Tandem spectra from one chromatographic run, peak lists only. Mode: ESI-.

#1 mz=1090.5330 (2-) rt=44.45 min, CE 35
1909.8685,16 | 1835.6252,58 | 1834.6926,100 | 1818.9143,16 | 1817.2317,19 | 1738.5201,23 | 1737.6676,46 | 1719.9646,16 | 1473.4603,19 | 1365.7747,18 | 1076.0862,64 | 1075.4133,56 | 1072.8540,71 | 1067.2474,74 | 1066.5897,27 | 1060.2216,24 | 1059.6113,22 | 1047.2579,52 | 1046.5515,54 | 1042.8120,19 | 1038.5439,81 | 1029.5217,27 | 1016.0449,26 | 993.2987,26 | 974.0428,44 | 943.7336,26 | 925.6158,38 | 917.6149,35 | 842.4080,19 | 798.6451,25 | 781.2559,23 | 696.9126,16 | 679.2750,42 | 664.3718,17 | 354.1502,19 | 328.1993,28

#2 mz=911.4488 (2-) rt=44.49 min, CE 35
1477.8586,6 | 1459.7589,4 | 1407.4779,3 | 1317.5443,3 | 1279.6097,3 | 1278.7548,7 | 1136.5549,8 | 1135.7012,9 | 896.9323,7 | 894.2802,100 | 890.8347,18 | 885.0145,7 | 881.6458,7 | 880.7386,3 | 876.1495,4 | 837.0621,7 | 833.4965,5 | 824.5847,30 | 815.5635,20 | 769.1541,6 | 760.6784,4 | 703.5300,14 | 694.4061,4 | 669.4755,11 | 298.3223,4

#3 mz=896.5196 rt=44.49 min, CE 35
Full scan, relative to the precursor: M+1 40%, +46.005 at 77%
879.5948,100 | 878.8469,10 | 874.5015,4 | 854.7351,88 | 779.4196,4 | 740.4422,19 | 683.5981,58 | 586.5108,10 | 570.4272,90 | 552.4022,24 | 528.5231,10 | 456.5053,13 | 439.3143,78 | 326.3034,7

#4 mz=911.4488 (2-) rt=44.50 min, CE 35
1407.7816,4 | 1278.6368,6 | 1135.6423,10 | 896.7095,8 | 895.1218,19 | 894.1964,100 | 890.5735,8 | 887.7783,9 | 886.2651,4 | 885.5562,4 | 882.2153,7 | 865.6827,3 | 837.0464,3 | 830.5665,4 | 825.4332,3 | 824.6463,34 | 815.7569,10 | 810.2117,4 | 784.5662,5 | 769.4615,7 | 738.4020,4 | 703.8543,13 | 669.7958,9

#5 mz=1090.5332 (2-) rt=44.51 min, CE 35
1914.7472,24 | 1836.6847,29 | 1835.7250,89 | 1834.7228,43 | 1740.1312,23 | 1738.0715,32 | 1720.7399,17 | 1366.5143,21 | 1364.5995,21 | 1353.1631,17 | 1237.3318,34 | 1076.7639,24 | 1075.8745,60 | 1074.2288,19 | 1073.5786,61 | 1072.6594,66 | 1067.8257,24 | 1066.6283,17 | 1064.1489,19 | 1060.1051,60 | 1051.4027,36 | 1047.7908,100 | 1046.5985,32 | 1038.9420,57 | 1029.6782,17 | 1028.6072,21 | 1026.4554,17 | 994.7322,16 | 925.6501,43 | 917.0028,27 | 858.9047,34 | 801.9062,20 | 799.6752,26 | 798.6128,45 | 737.1580,44 | 670.0848,26

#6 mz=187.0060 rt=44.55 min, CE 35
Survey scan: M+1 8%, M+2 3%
171.0415,21 | 169.0102,7 | 142.9989,3 | 106.9173,100 | 80.9107,45

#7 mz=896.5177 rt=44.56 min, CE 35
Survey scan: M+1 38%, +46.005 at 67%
880.2822,4 | 879.5833,100 | 878.5795,4 | 874.4823,11 | 854.4780,79 | 762.6713,6 | 750.2870,3 | 737.7126,3 | 683.4858,28 | 651.5634,4 | 590.6335,5 | 570.3878,39 | 569.4207,6 | 552.4758,16 | 528.2462,7 | 474.1964,7 | 439.3699,48 | 438.4243,6 | 395.3257,6 | 326.2166,6

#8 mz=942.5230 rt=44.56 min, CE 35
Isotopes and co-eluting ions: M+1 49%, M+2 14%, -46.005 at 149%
895.9046,15 | 894.1829,37 | 893.4526,100 | 887.9094,61 | 859.0795,59 | 820.0490,44

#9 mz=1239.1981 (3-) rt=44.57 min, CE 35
1533.3732,9 | 1514.6793,4 | 1512.3656,4 | 1503.1177,4 | 1475.8140,4 | 1434.6907,4 | 1225.0415,7 | 1224.3857,6 | 1221.6748,16 | 1218.8794,43 | 1212.9429,14 | 1208.7168,3 | 1207.5999,5 | 1206.9240,100 | 1201.2417,15 | 1200.6213,26 | 1198.4901,10 | 1197.2218,15 | 1195.1187,13 | 1192.2585,45 | 1188.7556,7 | 1186.3445,13 | 1182.4971,7 | 1180.3677,11 | 1176.8035,4 | 1175.6360,4 | 1171.5574,13 | 1157.3622,6 | 1092.7926,6 | 1083.4984,4 | 1029.2463,5 | 1010.5128,5 | 1003.5082,4 | 980.7534,5 | 970.7241,3 | 512.3904,5

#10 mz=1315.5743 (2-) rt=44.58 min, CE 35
1992.8922,4 | 1711.0717,7 | 1660.8414,6 | 1524.6172,6 | 1297.8486,42 | 1293.8003,34 | 1292.6116,5 | 1291.8452,11 | 1284.0911,8 | 1279.0256,6 | 1274.8744,25 | 1269.5684,24 | 1266.9854,19 | 1262.0137,16 | 1260.3280,17 | 1253.7124,11 | 1246.2955,20 | 1231.8186,100 | 1222.9666,52 | 1217.6184,24 | 1216.6001,10 | 1214.2484,17 | 1211.3220,6 | 1210.1824,19 | 1199.7324,12 | 1191.1088,8 | 1184.0803,9 | 1178.5785,8 | 1177.1713,9 | 1171.1162,9 | 1169.3336,5 | 1096.9385,12 | 1014.1714,14 | 990.5942,6 | 927.6392,6 | 881.6803,4

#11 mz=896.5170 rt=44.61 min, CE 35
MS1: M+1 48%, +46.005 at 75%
879.5825,78 | 878.3626,11 | 877.0722,7 | 854.5100,49 | 779.5522,8 | 766.5013,7 | 762.5246,5 | 735.3468,10 | 683.6195,60 | 666.5195,4 | 570.4636,100 | 553.3143,11 | 552.5307,30 | 535.4551,13 | 456.2777,5 | 439.3544,59 | 438.2497,5 | 414.4457,3 | 412.4406,8 | 395.6848,3 | 326.1861,6 | 308.3159,6

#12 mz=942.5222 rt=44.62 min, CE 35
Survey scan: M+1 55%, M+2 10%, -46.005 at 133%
763.1663,100 | 651.1738,25 | 647.4388,99 | 415.2907,24

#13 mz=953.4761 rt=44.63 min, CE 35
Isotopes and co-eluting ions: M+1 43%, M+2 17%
935.5827,27 | 923.6496,100 | 822.4461,12 | 792.6307,5

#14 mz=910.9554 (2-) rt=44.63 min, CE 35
1477.0435,10 | 1433.9799,5 | 1407.5496,9 | 1278.7656,7 | 1277.6886,8 | 1260.5703,5 | 1153.6145,5 | 1136.7089,23 | 1135.5460,29 | 931.4501,5 | 894.5123,18 | 893.8216,100 | 890.3660,45 | 888.9514,6 | 887.5600,5 | 884.9399,13 | 880.7929,5 | 864.1035,7 | 837.8122,5 | 833.8761,14 | 825.0808,23 | 824.2332,59 | 815.4360,21 | 811.0393,5 | 737.9626,10 | 729.1036,10 | 711.9291,5 | 703.9133,7 | 703.0392,17 | 694.0455,7 | 668.6328,42 | 640.9518,7 | 631.9326,6 | 617.0448,7 | 327.2545,7 | 297.3640,6

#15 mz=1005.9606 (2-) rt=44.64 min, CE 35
1626.1141,7 | 1298.6115,6 | 1296.7805,9 | 1170.5918,24 | 1028.8290,13 | 994.7225,6 | 991.6208,11 | 990.8586,28 | 988.0117,66 | 986.2048,8 | 983.9270,47 | 982.0889,49 | 979.0514,6 | 975.1284,97 | 967.7329,12 | 966.3662,35 | 960.0558,17 | 953.2258,9 | 952.1237,10 | 950.9297,7 | 891.8429,50 | 883.4293,21 | 861.8988,11 | 859.9860,12 | 844.0957,78 | 839.6056,14 | 835.0112,100 | 821.4257,12 | 813.0448,15 | 800.2208,6 | 758.4838,8 | 714.6871,10 | 710.4432,18 | 644.2642,10 | 608.6819,7 | 529.5088,16

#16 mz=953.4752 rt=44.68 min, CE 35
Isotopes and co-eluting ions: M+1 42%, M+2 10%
936.6931,4 | 935.5707,25 | 923.6005,100 | 822.3685,15 | 792.4215,4 | 466.3401,4

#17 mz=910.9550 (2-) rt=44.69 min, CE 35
1724.8798,4 | 1477.8444,4 | 1476.8768,9 | 1459.6716,4 | 1432.7618,5 | 1406.6942,10 | 1277.4591,9 | 1248.5181,4 | 1229.2861,9 | 1135.7095,28 | 1118.4756,4 | 1037.1604,7 | 939.7446,8 | 896.6521,15 | 894.1517,49 | 893.4725,100 | 890.5850,9 | 888.4330,5 | 885.1356,8 | 881.4379,14 | 878.9581,4 | 852.2583,8 | 837.6078,9 | 833.4709,7 | 824.7200,19 | 823.8064,29 | 737.9754,26 | 729.3740,3 | 716.0222,8 | 707.4643,13 | 702.9434,14 | 669.5923,9 | 668.4098,28 | 651.5711,5 | 639.0407,8 | 327.1103,7

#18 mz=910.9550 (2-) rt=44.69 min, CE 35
1478.5599,6 | 1477.7938,4 | 1476.7715,9 | 1459.8478,5 | 1407.4683,5 | 1295.6167,3 | 1278.6870,5 | 1145.2345,3 | 1135.6594,6 | 1118.6116,4 | 894.5648,24 | 893.8172,100 | 890.5380,10 | 889.9055,12 | 881.2189,27 | 871.7475,5 | 865.3305,4 | 833.2407,4 | 826.1461,4 | 825.0187,4 | 824.1674,47 | 818.2477,3 | 815.5663,4 | 814.7366,7 | 790.5623,12 | 772.6221,3 | 768.7860,11 | 739.0991,10 | 738.1501,23 | 707.5988,6 | 703.0612,10 | 668.5110,13

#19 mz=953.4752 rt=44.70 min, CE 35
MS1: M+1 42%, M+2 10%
936.6162,23 | 935.5229,20 | 924.5273,100 | 923.5442,65 | 867.6934,5 | 823.5153,18 | 822.3089,3 | 805.6977,6 | 793.5328,4 | 792.4810,5 | 778.6747,4 | 753.5519,6

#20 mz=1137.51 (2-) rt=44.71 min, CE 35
1994.1931,10 | 1497.0485,5 | 1119.6549,7 | 1118.6760,15 | 1115.6700,100 | 1114.9819,89 | 1107.1183,20 | 1106.1644,35 | 1100.1104,12 | 1093.1825,9 | 1088.8276,8 | 1088.1631,35 | 1079.3839,14 | 1066.4009,63 | 1057.8925,17 | 1056.8123,8 | 1051.2021,15 | 1044.4509,42 | 1042.8640,5 | 1036.1273,28 | 1029.1686,10 | 1022.4519,5 | 1021.5676,36 | 1004.5909,29 | 1003.2483,18 | 996.4862,17 | 991.1292,7 | 987.7034,12 | 974.2865,31 | 971.8379,6 | 957.1439,9 | 952.4253,11 | 949.0332,8 | 893.7557,7 | 887.0648,14 | 641.4390,8

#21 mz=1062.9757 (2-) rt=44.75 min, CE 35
1998.8373,7 | 1688.7537,8 | 1687.7405,9 | 1669.8391,5 | 1643.5944,3 | 1048.3687,33 | 1046.1846,21 | 1045.2559,26 | 1041.3218,100 | 1040.0602,5 | 1039.2982,24 | 1035.6345,4 | 1033.0220,17 | 1032.2717,52 | 1030.6763,5 | 1029.7812,6 | 1026.1471,8 | 1023.8420,10 | 1019.3682,21 | 1017.7373,7 | 1016.9332,4 | 1011.2629,5 | 1010.2740,5 | 1008.1477,4 | 1005.5928,11 | 1001.1125,6 | 996.7867,7 | 995.0083,4 | 983.5365,4 | 960.9812,4 | 941.5308,5 | 844.0001,7 | 843.3384,5 | 821.6886,10 | 813.0021,3 | 438.2991,5

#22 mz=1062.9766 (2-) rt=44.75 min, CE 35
1985.2542,92 | 1687.8436,11 | 1643.8610,4 | 1340.4515,4 | 1315.8148,4 | 1157.7910,5 | 1090.5156,7 | 1048.0107,19 | 1046.2390,17 | 1045.3414,33 | 1041.0782,100 | 1039.6072,18 | 1038.9523,21 | 1036.4136,5 | 1035.5358,8 | 1032.3359,52 | 1030.2793,5 | 1029.5704,4 | 1026.0513,12 | 1023.5054,16 | 1019.0504,6 | 1017.7104,11 | 1016.9022,14 | 1010.1547,9 | 1006.1399,6 | 1005.5146,10 | 996.5818,6 | 985.5437,11 | 983.6594,10 | 941.4733,7 | 938.7319,6 | 843.3862,29 | 834.5857,5 | 821.4656,8 | 799.4788,5 | 438.4061,9

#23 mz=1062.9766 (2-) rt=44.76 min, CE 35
1689.8414,4 | 1688.6857,10 | 1687.7086,8 | 1315.6846,4 | 1090.5533,5 | 1048.8485,17 | 1047.9550,15 | 1046.2565,27 | 1045.3767,24 | 1042.0720,30 | 1041.2510,100 | 1039.3368,30 | 1036.6344,6 | 1035.5795,7 | 1033.2804,20 | 1032.4291,43 | 1031.1195,6 | 1030.2021,5 | 1028.4177,3 | 1026.2996,8 | 1024.6903,4 | 1023.8339,8 | 1019.7534,11 | 1018.8132,6 | 1017.3975,14 | 1010.2411,7 | 1006.6022,5 | 1005.7664,15 | 984.8052,4 | 983.9082,5 | 844.5498,5 | 843.7651,18 | 829.0181,3 | 822.1256,5 | 821.4286,7 | 438.2361,4

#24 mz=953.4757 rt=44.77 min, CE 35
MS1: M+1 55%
935.4897,23 | 923.6179,100 | 822.4112,16 | 792.2660,6 | 691.0259,4 | 654.4170,4

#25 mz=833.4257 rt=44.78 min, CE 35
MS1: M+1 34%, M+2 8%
818.2684,61 | 817.5285,80 | 815.5234,16 | 811.7499,21 | 810.9584,100 | 802.4741,19 | 801.5145,4 | 796.8688,22 | 795.6932,60 | 787.0708,5 | 784.9701,4 | 781.7073,4 | 767.4053,4 | 758.3527,3 | 737.2393,7 | 704.4747,5 | 702.4112,75 | 658.5911,12 | 643.4600,3 | 596.4404,5 | 591.5886,5 | 582.7538,3 | 575.4493,6 | 500.3626,12 | 463.3378,6 | 462.2256,15 | 370.3362,8 | 369.2287,73 | 238.1216,7

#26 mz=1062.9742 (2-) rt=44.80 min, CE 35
1688.7874,8 | 1687.6565,8 | 1644.7052,3 | 1170.4221,4 | 1091.6836,3 | 1090.4929,6 | 1048.1975,23 | 1046.6456,4 | 1045.7671,32 | 1044.9443,5 | 1041.2710,100 | 1040.1609,5 | 1039.2607,26 | 1036.4495,5 | 1035.4741,7 | 1032.6348,45 | 1032.0090,12 | 1030.6007,8 | 1026.4225,10 | 1024.1564,8 | 1023.3851,7 | 1019.2960,15 | 1018.2083,5 | 1017.2642,15 | 1010.4164,6 | 1008.3721,4 | 1005.6990,15 | 997.4696,6 | 983.5604,4 | 974.9045,3 | 892.2400,3 | 843.6556,12 | 834.6827,4 | 821.5983,8 | 799.7241,3 | 438.3333,8

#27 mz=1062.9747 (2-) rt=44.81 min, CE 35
1687.5676,20 | 1669.5153,4 | 1643.4857,3 | 1315.5789,4 | 1170.5298,4 | 1090.4404,6 | 1048.0649,31 | 1046.6858,4 | 1045.4941,48 | 1041.0518,100 | 1039.2395,26 | 1036.4863,4 | 1035.4844,10 | 1032.3168,70 | 1030.6030,7 | 1026.0872,18 | 1023.7192,12 | 1019.1985,14 | 1017.1758,18 | 1014.3756,4 | 1010.0176,5 | 1008.1182,6 | 1005.5227,16 | 996.7356,5 | 985.5161,6 | 983.6100,5 | 941.5687,4 | 938.4209,4 | 843.5609,26 | 834.7043,7 | 821.5582,11 | 438.3240,10

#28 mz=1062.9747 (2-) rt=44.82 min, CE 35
1688.6882,8 | 1687.6750,8 | 1090.5963,6 | 1048.5297,23 | 1047.3005,4 | 1046.2333,30 | 1045.3826,27 | 1042.1132,30 | 1041.3033,100 | 1040.1403,11 | 1039.3545,26 | 1036.6226,6 | 1035.5736,7 | 1033.2043,22 | 1032.3828,45 | 1030.8145,5 | 1027.1238,4 | 1026.3479,10 | 1024.8767,3 | 1023.6926,15 | 1019.9580,5 | 1019.3093,10 | 1018.3135,6 | 1017.3523,12 | 1010.6726,6 | 1006.3805,9 | 1005.5901,9 | 997.2267,4 | 984.2168,7 | 983.4111,4 | 844.6411,4 | 843.7628,20 | 834.8124,4 | 821.7164,7 | 438.2723,6

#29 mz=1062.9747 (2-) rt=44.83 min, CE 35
1689.8922,17 | 1688.6273,11 | 1170.5220,9 | 1091.5134,8 | 1049.1770,16 | 1048.5455,9 | 1047.1526,16 | 1046.3503,84 | 1042.3698,100 | 1041.5513,64 | 1040.7844,12 | 1039.7570,22 | 1038.8497,9 | 1037.1411,6 | 1035.6794,12 | 1033.5929,45 | 1032.7666,65 | 1023.8879,13 | 1019.7520,23 | 1018.5291,17 | 1017.4680,9 | 1015.6287,9 | 1011.9751,12 | 1006.3203,25 | 950.6002,11 | 949.7964,9 | 940.5223,6 | 921.6399,7 | 892.2207,7 | 844.9442,6 | 844.0691,19 | 843.3596,9 | 835.6505,6 | 821.8749,16 | 775.5649,8 | 438.3726,9

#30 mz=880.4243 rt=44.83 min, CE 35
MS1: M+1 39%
864.6224,3 | 863.4378,93 | 862.3817,19 | 850.3313,17 | 845.5862,5 | 832.5082,4 | 818.8011,9 | 793.3819,20 | 775.4687,100 | 688.4315,6 | 678.4354,19 | 638.4118,21 | 608.3217,5 | 551.2817,11 | 533.3389,12 | 490.5728,3 | 436.3359,12

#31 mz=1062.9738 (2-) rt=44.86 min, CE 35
1688.7528,5 | 1687.7294,6 | 1315.5481,4 | 1090.5482,3 | 1048.6816,12 | 1047.9926,12 | 1046.1765,23 | 1045.4042,23 | 1041.2428,100 | 1039.3291,28 | 1035.4381,7 | 1033.0603,12 | 1032.3245,41 | 1030.9409,4 | 1026.3590,10 | 1023.7279,10 | 1019.4073,14 | 1017.3190,14 | 1011.1650,3 | 1010.3580,5 | 1005.7825,13 | 995.4941,3 | 983.7417,9 | 949.2620,4 | 939.0161,3 | 843.7905,18 | 821.5326,5 | 438.2495,4

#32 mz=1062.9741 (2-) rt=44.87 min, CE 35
1937.1759,48 | 1687.7242,20 | 1643.7623,5 | 1385.2706,5 | 1315.3497,4 | 1170.4132,3 | 1090.4561,7 | 1048.0354,27 | 1046.4723,3 | 1045.6140,28 | 1044.9636,14 | 1041.6511,7 | 1041.0093,100 | 1039.2556,31 | 1035.5652,6 | 1033.1196,4 | 1032.2643,61 | 1030.0946,10 | 1026.0547,14 | 1023.3114,17 | 1019.1152,17 | 1018.3419,4 | 1017.2080,16 | 1010.5579,7 | 1008.0493,6 | 1005.4382,10 | 983.5142,9 | 974.6047,3 | 938.9923,5 | 870.1235,4 | 843.4857,13 | 834.7424,5 | 821.5891,14 | 799.5642,5 | 613.4232,4 | 438.3073,7

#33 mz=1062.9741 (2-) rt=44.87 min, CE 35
1689.6786,4 | 1688.7587,9 | 1687.6718,10 | 1315.7115,4 | 1090.4717,6 | 1048.7354,25 | 1047.8694,14 | 1046.2083,31 | 1045.4282,24 | 1042.0751,29 | 1041.3260,100 | 1040.1636,10 | 1039.4182,33 | 1036.7515,8 | 1035.4861,12 | 1033.2009,22 | 1032.3817,49 | 1030.7408,9 | 1026.4010,8 | 1024.2037,11 | 1023.3290,8 | 1020.1116,5 | 1019.2208,16 | 1017.9728,7 | 1017.2170,11 | 1010.3730,7 | 1006.5596,4 | 1005.8184,17 | 985.5242,4 | 983.9495,4 | 938.9369,4 | 843.7053,21 | 835.7252,4 | 834.7900,4 | 821.6001,12 | 438.2251,7

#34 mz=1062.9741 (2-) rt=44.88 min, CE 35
1986.2551,9 | 1689.7699,6 | 1688.5367,13 | 1091.5358,3 | 1049.7090,4 | 1048.7861,27 | 1047.9666,6 | 1046.7498,25 | 1045.9045,34 | 1042.5542,19 | 1041.7327,100 | 1040.5164,9 | 1039.7441,27 | 1036.8396,9 | 1035.7108,5 | 1033.6992,14 | 1032.8306,56 | 1031.7031,5 | 1030.8008,6 | 1026.7388,11 | 1024.5933,8 | 1023.7471,4 | 1020.1656,6 | 1019.3826,11 | 1018.1025,10 | 1017.4265,9 | 1011.1798,7 | 1006.8728,7 | 1006.0040,11 | 984.6761,5 | 984.0026,4 | 844.6261,6 | 843.8396,15 | 821.9929,13 | 799.9882,5 | 438.4357,5

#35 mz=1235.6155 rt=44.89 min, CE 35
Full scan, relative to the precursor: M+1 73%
1217.6440,100 | 1173.4701,4 | 1089.6342,6 | 988.5564,5 | 918.5519,17 | 900.6387,5 | 674.3657,10 | 559.3873,24 | 431.3358,3

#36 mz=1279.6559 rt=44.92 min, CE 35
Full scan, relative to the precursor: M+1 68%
1262.7253,34 | 1261.6504,66 | 1244.6326,11 | 1243.6848,6 | 1218.0886,5 | 1148.4490,3 | 1104.5476,7 | 1069.5867,58 | 1052.7478,17 | 1051.7207,12 | 1035.6548,3 | 1034.5050,4 | 941.5933,10 | 938.5698,13 | 923.5553,100 | 906.4156,9 | 905.3918,5 | 812.6172,8 | 792.4990,49 | 774.6888,5 | 695.6176,11 | 582.3663,11 | 468.3010,18

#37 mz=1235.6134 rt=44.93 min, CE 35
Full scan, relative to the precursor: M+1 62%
1217.6152,100 | 1173.7258,6 | 1089.5573,10 | 918.5289,10 | 900.5398,3 | 803.7169,3 | 674.4210,10 | 559.4122,20 | 431.2470,3

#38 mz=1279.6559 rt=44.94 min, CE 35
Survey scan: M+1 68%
1263.7061,18 | 1262.6882,52 | 1261.6736,50 | 1244.5056,6 | 1148.4192,3 | 1105.6899,3 | 1104.6343,7 | 1070.6211,17 | 1069.5286,50 | 1053.4961,6 | 1052.6052,30 | 1051.6725,8 | 1036.4177,4 | 1035.5518,10 | 1034.7625,5 | 1019.3268,5 | 938.5513,11 | 924.5280,22 | 923.4991,100 | 906.4281,5 | 905.6273,5 | 812.2009,3 | 793.5394,12 | 792.4717,27 | 774.4904,5 | 713.5936,3 | 696.5580,3 | 695.6443,8 | 583.3983,3 | 582.3894,7 | 468.3458,11 | 436.2233,4

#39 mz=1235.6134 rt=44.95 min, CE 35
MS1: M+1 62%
1218.6316,59 | 1217.6486,100 | 1174.6022,4 | 1173.6455,4 | 1107.6428,4 | 1090.6589,6 | 1089.5327,9 | 919.5275,7 | 918.5387,16 | 900.6959,7 | 675.4548,6 | 674.4457,15 | 560.3235,9 | 559.3657,32

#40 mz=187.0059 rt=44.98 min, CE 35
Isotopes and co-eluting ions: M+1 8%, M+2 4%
187.0027,11 | 171.0932,4 | 159.0472,3 | 143.0259,4 | 106.9306,100 | 80.8863,64

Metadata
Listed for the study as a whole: food metagenome, blank sample
MS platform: LTQ-FT (Thermo Fisher Scientific)
Sample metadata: organism: food metagenome; food: Liquid milk
Title: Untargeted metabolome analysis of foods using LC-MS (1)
